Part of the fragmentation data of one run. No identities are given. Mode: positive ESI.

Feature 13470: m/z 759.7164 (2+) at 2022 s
59.061 100
74.096 92
385.331 26
415.376 24
414.375 24
105.070 22
384.326 20
402.353 14
401.353 9
432.402 8
58.065 7
386.341 7
75.100 7
322.006 7
141.078 5
119.444 5
189.016 5
103.837 5
81.278 5
77.832 4
57.930 4

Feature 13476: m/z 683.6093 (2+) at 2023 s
382.386 100
384.326 94
647.634 84
100.112 78
383.390 69
381.383 42
105.070 41
365.361 25
131.085 24
401.351 23
117.070 20
101.115 20
355.299 17
117.138 15
366.362 13
145.101 9
364.357 9
83.085 8
118.142 6
122.097 5
159.117 5
367.298 5
81.070 5
109.101 5
91.992 4
143.086 4
55.054 4
201.163 4
645.626 3
386.339 3
173.133 3
353.281 3
187.148 3
271.206 3
95.086 3
92.917 2

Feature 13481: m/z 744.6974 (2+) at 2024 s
386.341 100
384.326 77
105.070 48
401.352 36
403.368 29
60.081 17
131.085 14
355.299 13
59.061 13
60.056 11
145.101 8
122.096 8
117.070 7
399.336 7
667.611 6
367.298 5
400.361 4
382.309 4
385.330 4
120.080 4
414.371 4
286.217 3
663.576 3
95.085 3
109.102 3
225.883 3
464.320 3
69.070 3
169.101 3
697.796 3
171.117 3
58.065 2
362.010 2
448.388 2
81.069 2
174.172 2

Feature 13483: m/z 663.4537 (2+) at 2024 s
495.266 100
381.384 84
439.202 56
551.328 52
100.112 37
645.627 37
383.138 22
364.357 18
607.393 11
117.138 9
57.070 7
147.721 6
242.428 5
256.700 5
256.782 5
167.337 5
52.974 5
62.447 4
56.319 4
87.999 4
62.826 4
64.890 4

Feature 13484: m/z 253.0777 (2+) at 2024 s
108.926 100
168.984 71
132.963 28
126.937 26
211.031 8
150.973 6
116.968 2
95.085 2
221.099 2
90.916 2
192.967 2
103.129 2
102.681 2
162.609 2
121.021 2
51.786 2
153.571 2
95.624 1
58.056 1

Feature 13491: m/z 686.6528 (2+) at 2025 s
387.344 100
105.070 86
386.341 84
385.329 50
384.325 36
402.356 17
106.073 16
131.085 15
404.371 14
403.368 12
401.354 12
117.070 11
122.096 9
356.302 7
355.297 6
145.101 5
668.616 5
132.089 3
95.085 3
368.302 3
81.070 3
118.073 3
358.312 2
146.104 2
97.101 2
69.070 2
171.116 2
215.179 2
159.116 2
135.117 2
173.133 2
157.101 2
83.086 2
123.100 2
143.085 2
201.164 1

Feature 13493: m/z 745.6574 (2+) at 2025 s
384.326 100
401.353 60
387.345 40
105.070 39
386.342 33
385.330 25
665.596 19
131.086 18
402.356 12
117.070 11
60.081 10
355.298 9
403.368 9
145.101 8
404.374 7
122.096 6
106.073 6
60.056 6
384.276 6
668.615 5
201.163 5
59.049 4
60.388 4
367.300 4
159.116 4
697.363 4
170.152 4
59.060 3
138.797 3
169.238 3
57.572 3
121.523 3
111.417 3
94.302 3
272.739 3
209.546 3

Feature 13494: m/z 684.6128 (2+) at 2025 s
385.329 100
384.326 89
648.639 60
105.070 55
382.387 45
383.390 40
100.112 39
401.352 33
402.355 29
131.086 26
117.070 21
384.390 19
386.340 15
355.299 13
106.073 13
117.138 12
101.115 12
356.304 10
145.101 10
365.361 10
83.085 9
91.991 9
381.382 9
364.358 8
366.365 7
369.782 7
122.096 6
334.110 6
95.152 6
371.968 6
334.202 5
455.026 5
89.042 5
262.939 5
69.070 5
179.328 5

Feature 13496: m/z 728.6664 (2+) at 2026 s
384.325 100
401.352 46
105.070 36
386.343 21
131.085 16
355.298 12
665.597 10
117.070 9
382.386 7
81.070 5
145.101 5
608.893 4
122.097 4
112.175 4
120.080 4
83.916 4
83.085 4
81.456 3
51.308 3

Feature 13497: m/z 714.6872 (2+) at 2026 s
386.341 100
105.070 58
403.369 22
415.375 19
414.372 14
385.329 12
384.327 10
131.085 7
122.096 6
358.311 4
401.350 4
106.073 4
484.587 3
58.065 3
387.344 3
117.070 3
355.968 2
159.414 2
57.438 2
59.049 2
53.978 2

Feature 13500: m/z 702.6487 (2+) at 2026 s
385.329 100
384.325 80
402.355 48
105.070 39
401.352 35
131.085 28
117.070 21
358.309 18
666.600 14
355.299 12
356.302 11
145.101 11
132.089 9
106.073 7
122.096 6
368.303 5
159.117 4
367.298 4
118.073 4
95.085 4
215.179 4
375.335 3
143.085 3
201.164 3
173.132 3
157.101 3
187.149 3
185.132 3
109.101 3
171.117 3
81.070 3
97.101 2
123.116 2
300.233 2
120.080 2
83.085 2

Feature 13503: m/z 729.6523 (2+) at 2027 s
384.325 100
412.357 67
105.070 52
401.352 36
386.340 31
385.328 28
131.085 26
429.384 24
117.070 21
355.300 12
402.355 11
145.102 11
403.368 10
383.328 9
387.342 9
693.627 7
173.133 6
143.086 6
201.164 5
272.197 5
159.117 5
122.096 5
367.298 4
655.890 4
187.148 4
371.718 4
81.070 4
283.935 4
215.180 4
271.822 4
426.438 3
143.711 3
69.070 3
198.224 3
89.191 3
86.395 3

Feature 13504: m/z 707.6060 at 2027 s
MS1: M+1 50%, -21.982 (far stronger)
707.606 100
634.649 3
356.099 3
331.135 3
582.832 3
482.960 3

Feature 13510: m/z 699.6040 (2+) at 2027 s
384.326 100
105.070 76
401.353 42
382.310 27
399.339 24
131.085 21
117.070 18
400.358 17
122.096 14
417.347 14
355.300 11
145.101 10
400.316 10
120.081 8
143.085 7
124.714 6
159.117 6
102.966 5
52.705 5
50.478 5
126.409 5
80.733 4
77.901 4
53.577 4

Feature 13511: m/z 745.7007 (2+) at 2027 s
384.326 100
401.352 72
105.070 44
387.344 40
386.340 34
385.328 32
665.596 24
131.085 19
355.300 14
404.370 14
402.354 12
60.081 11
117.070 11
403.368 7
122.096 6
145.101 5
215.179 5
353.279 5
367.299 5
143.084 4
59.049 4
368.883 4
450.887 4
383.313 4
120.081 3
59.060 3
356.305 3
268.641 3
113.262 3
119.132 3
59.168 3
81.070 3
126.396 3
53.807 3

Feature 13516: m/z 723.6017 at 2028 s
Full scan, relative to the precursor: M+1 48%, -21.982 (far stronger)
723.599 100
59.060 2
59.049 1
624.840 1
483.301 1
398.070 1
488.291 1
518.622 1
51.033 1
68.928 1

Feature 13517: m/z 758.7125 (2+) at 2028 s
74.096 100
414.372 48
384.325 40
105.070 25
401.352 21
431.399 11
386.342 10
131.085 5
695.642 5
355.300 5
58.065 4
117.070 4
367.297 4
215.351 3
68.066 3
587.353 3
359.675 3
116.709 3
53.650 3
68.033 2
110.397 2
65.059 2
65.499 2
80.311 2
69.986 2
67.859 2
60.846 2
53.270 2

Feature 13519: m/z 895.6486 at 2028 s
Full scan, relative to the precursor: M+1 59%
195.036 100
116.968 40
384.326 7
436.681 5
824.085 4
846.740 4
183.861 4
272.825 3
68.055 3

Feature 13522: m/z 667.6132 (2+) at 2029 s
386.341 100
105.070 97
100.112 60
649.651 46
382.386 40
384.327 38
383.393 38
384.403 36
385.406 30
381.383 18
131.085 16
101.115 16
117.139 15
117.070 15
366.367 14
367.373 10
355.299 10
122.097 9
145.102 9
368.379 8
118.142 7
95.085 6
403.369 6
365.360 6
228.582 5
69.070 5
586.510 5
157.101 5
81.070 5
89.248 5
367.299 4
109.101 4
336.338 4
70.955 4
123.804 4
398.760 4

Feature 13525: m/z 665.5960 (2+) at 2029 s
383.399 100
381.383 96
100.112 94
647.644 69
364.357 24
366.372 23
117.138 17
384.325 4
83.085 4
105.070 2
95.085 2
69.070 2
55.054 1
59.049 1
85.101 1
527.846 1
117.070 1
267.266 1
296.467 1
629.631 1

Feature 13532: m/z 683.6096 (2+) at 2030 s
384.325 100
647.635 95
382.386 88
383.390 64
100.112 59
381.383 40
401.352 30
105.070 30
101.115 20
131.085 20
365.360 19
117.070 16
366.364 16
355.297 10
117.139 10
364.357 8
145.101 7
83.086 5
367.300 4
386.342 4
645.623 4
95.086 4
122.096 3
173.133 3
118.142 3
81.070 3
337.289 2
665.595 2
159.117 2
109.101 2
55.055 2
215.180 2
97.101 2
70.702 2
573.201 2
190.499 2

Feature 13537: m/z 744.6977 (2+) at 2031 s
386.341 100
384.326 70
105.070 46
401.352 36
403.368 27
60.081 11
131.085 11
59.060 10
355.299 10
60.056 9
667.610 9
399.336 8
122.096 7
117.070 6
382.307 6
400.359 5
145.101 5
417.342 5
59.049 4
681.593 3
173.132 3
187.149 3
214.693 3
143.085 2
170.208 2
253.519 2
158.182 2
68.101 2
68.326 2
52.916 2
58.825 2

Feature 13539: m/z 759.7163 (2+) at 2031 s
59.061 100
74.096 71
415.377 28
385.330 24
384.325 24
414.372 21
105.070 19
401.351 14
402.353 10
75.100 9
131.085 8
387.342 7
145.561 6
356.088 6
58.065 6
319.225 5
341.325 5
61.982 5
179.583 5
98.984 5
149.864 5
79.721 4
61.477 4
73.968 4
65.122 4
57.033 4

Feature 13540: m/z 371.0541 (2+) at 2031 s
195.036 100
116.968 53
129.054 25
147.065 18
111.044 16
101.060 15
71.086 8
325.327 6
268.950 6
91.057 5
310.996 5
57.070 4
118.984 4
160.078 3
285.009 3
159.014 3
184.855 3
329.156 3
268.263 3
133.680 3
151.033 2
201.859 2
103.865 2
61.903 2

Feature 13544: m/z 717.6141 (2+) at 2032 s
384.325 100
105.070 99
401.352 45
387.344 40
417.347 30
386.341 29
382.309 27
385.330 25
372.326 24
400.322 22
399.336 21
122.096 21
131.086 18
145.101 15
117.070 14
402.355 14
355.298 12
663.579 12
359.313 10
403.367 8
681.593 8
356.304 8
187.148 7
668.614 6
120.081 6
173.133 6
183.485 6
544.547 5
129.070 5
518.406 5
291.384 5
358.307 5
143.086 5
106.073 5
95.086 5
230.818 5

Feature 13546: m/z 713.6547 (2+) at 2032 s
414.372 100
105.070 62
384.326 49
386.339 18
401.350 17
431.397 14
117.070 11
355.300 9
122.096 9
131.085 8
412.355 7
387.346 6
563.600 4
131.378 4
341.838 4
173.131 4
272.958 4
211.740 4
484.544 4
241.358 4
430.678 4
119.767 4
74.078 4
101.510 4
60.275 3
86.960 3
355.405 3
50.292 3
50.697 3

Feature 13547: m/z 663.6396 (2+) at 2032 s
381.383 100
495.265 93
100.112 61
439.202 53
551.328 40
645.630 31
364.355 21
383.140 17
607.386 13
57.070 9
117.138 9
355.409 7
77.265 6
135.645 6
93.698 6
50.035 6
63.293 6
83.085 5
63.250 4

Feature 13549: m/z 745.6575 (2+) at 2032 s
384.325 100
401.351 55
387.346 42
105.070 40
386.341 33
385.329 27
665.596 20
131.085 16
355.299 15
402.356 14
117.070 12
404.372 9
60.081 9
668.613 8
122.096 7
403.367 7
367.301 5
59.061 5
59.049 5
145.101 5
664.582 5
356.304 4
60.056 4
201.163 4
132.088 4
173.133 4
419.234 3
106.073 3
115.057 3
167.013 3
109.100 3
357.750 3
71.303 3
63.930 2

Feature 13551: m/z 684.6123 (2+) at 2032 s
385.329 100
384.325 66
648.640 53
105.070 47
383.390 37
382.387 35
100.112 29
402.357 25
131.086 24
117.070 21
384.394 19
101.115 17
401.352 16
356.301 15
145.101 11
381.383 10
366.365 10
386.342 10
106.073 10
355.298 9
132.089 7
387.345 6
122.096 6
83.085 6
81.069 5
272.374 5
646.623 5
648.553 5
666.599 5
159.115 5
457.513 5
230.155 4
207.046 4
381.687 4
77.425 4
52.246 4

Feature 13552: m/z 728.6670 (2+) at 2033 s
384.326 100
401.352 47
105.070 31
386.341 28
131.086 16
355.301 14
117.070 12
647.639 9
665.604 8
628.462 5
145.101 5
695.127 5
665.704 4
316.155 4
159.115 4
138.973 4
131.656 4
82.787 4
83.342 4
316.118 3
52.122 3
80.141 3

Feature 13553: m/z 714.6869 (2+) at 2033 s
386.341 100
105.070 60
403.367 16
415.377 15
414.374 14
384.326 11
385.329 8
122.096 5
74.096 4
401.349 3
131.086 3
358.310 3
58.065 2
224.716 2
449.681 2
699.986 2
699.840 2
99.490 2
76.381 2
140.262 2
233.111 2
137.305 2
88.516 2
55.109 2
72.887 2
60.301 1

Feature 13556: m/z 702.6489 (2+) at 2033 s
385.329 100
384.326 77
402.356 48
401.352 36
105.070 34
131.085 24
117.070 18
358.310 18
356.303 14
666.599 14
355.299 11
145.101 8
106.073 7
132.089 7
368.302 6
159.117 5
187.148 5
367.298 4
122.096 4
375.337 4
118.073 4
201.164 4
173.132 3
143.085 3
95.085 2
215.180 2
157.102 2
81.069 2
120.081 2
91.054 2
69.070 2
195.117 2
83.085 2
146.104 2
121.084 2
522.692 2

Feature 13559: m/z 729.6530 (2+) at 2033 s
384.325 100
412.357 54
105.070 48
401.352 41
429.384 32
386.341 31
131.085 30
385.329 26
117.070 25
145.101 11
402.356 10
355.301 9
693.624 8
122.097 7
383.332 6
387.345 5
187.149 5
395.333 5
95.085 5
286.215 5
367.299 4
121.237 4
514.104 4
403.365 4
62.025 4
81.070 4
120.082 4
159.117 3
139.071 3
104.154 3
121.911 3
272.136 3
53.851 3

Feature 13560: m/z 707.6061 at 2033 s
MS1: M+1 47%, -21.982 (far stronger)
707.605 100
289.254 4
547.126 4
215.231 4
505.460 4
81.070 3
339.705 3
510.160 3
422.443 3
231.044 3
246.297 3
142.881 3
69.962 3
66.031 3
50.012 2
106.956 2

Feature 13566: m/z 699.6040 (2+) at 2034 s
384.326 100
105.070 77
382.311 41
401.354 35
131.085 27
399.336 23
122.096 20
117.070 20
417.346 19
355.299 18
400.316 11
145.101 11
400.362 10
663.576 9
120.080 9
201.164 7
158.089 7
501.913 7
626.660 7
372.580 7
173.132 6
413.505 6
192.692 6
272.821 6
174.589 6
69.070 6
101.115 6
157.101 6
135.790 5
86.155 5
94.811 5
52.540 5

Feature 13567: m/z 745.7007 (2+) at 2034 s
384.325 100
401.353 57
105.070 39
387.346 34
386.341 34
385.329 26
355.299 17
402.354 16
131.086 16
665.596 16
404.370 11
60.081 10
117.070 10
106.073 7
59.061 6
384.276 6
145.101 6
403.368 5
668.618 5
159.116 4
122.096 4
356.302 4
193.112 4
367.299 4
400.350 4
120.081 4
143.085 4
522.192 4
60.056 3
582.310 3
69.545 3
165.182 3
57.387 2

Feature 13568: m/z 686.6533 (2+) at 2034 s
387.345 100
105.070 90
386.341 87
385.329 52
384.326 35
131.085 18
106.073 17
402.356 16
403.366 13
117.070 13
404.372 13
401.353 10
122.096 9
356.303 9
355.299 8
132.089 5
118.073 5
145.101 4
358.310 4
159.117 3
187.148 3
95.086 3
83.085 3
81.070 3
120.081 3
668.609 3
143.085 3
173.133 2
121.101 2
368.299 2
201.164 2
215.180 2
109.101 2
97.101 2
119.086 2
123.100 2

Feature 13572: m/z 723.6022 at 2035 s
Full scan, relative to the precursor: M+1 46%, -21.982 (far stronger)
723.600 100
59.049 1
59.061 1
656.385 1
177.910 1
91.999 1

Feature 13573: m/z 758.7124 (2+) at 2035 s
74.096 100
414.373 47
384.325 41
105.070 25
401.353 25
431.398 17
386.341 12
117.070 7
58.065 7
131.086 6
355.299 5
122.096 5
403.366 4
361.590 3
231.311 3
619.665 3
429.385 3
63.958 2
58.826 2
63.146 2

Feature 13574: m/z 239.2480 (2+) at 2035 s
239.248 100
157.170 11
116.968 3
89.060 3
197.040 2
133.086 1
130.159 1
117.971 1
161.553 1
121.101 1
224.428 1
115.485 1
230.751 1
54.790 1
89.065 1
67.128 1

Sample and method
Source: Homo sapiens
MS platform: Thermo Q Exactive Orbitrap
Time: 24 hours
Treatment: 13C3 serine tracer
Strain: A549
Material: lung cancer cells
Method: reversed phase C30, positive mode
Genotype: wild type
Study: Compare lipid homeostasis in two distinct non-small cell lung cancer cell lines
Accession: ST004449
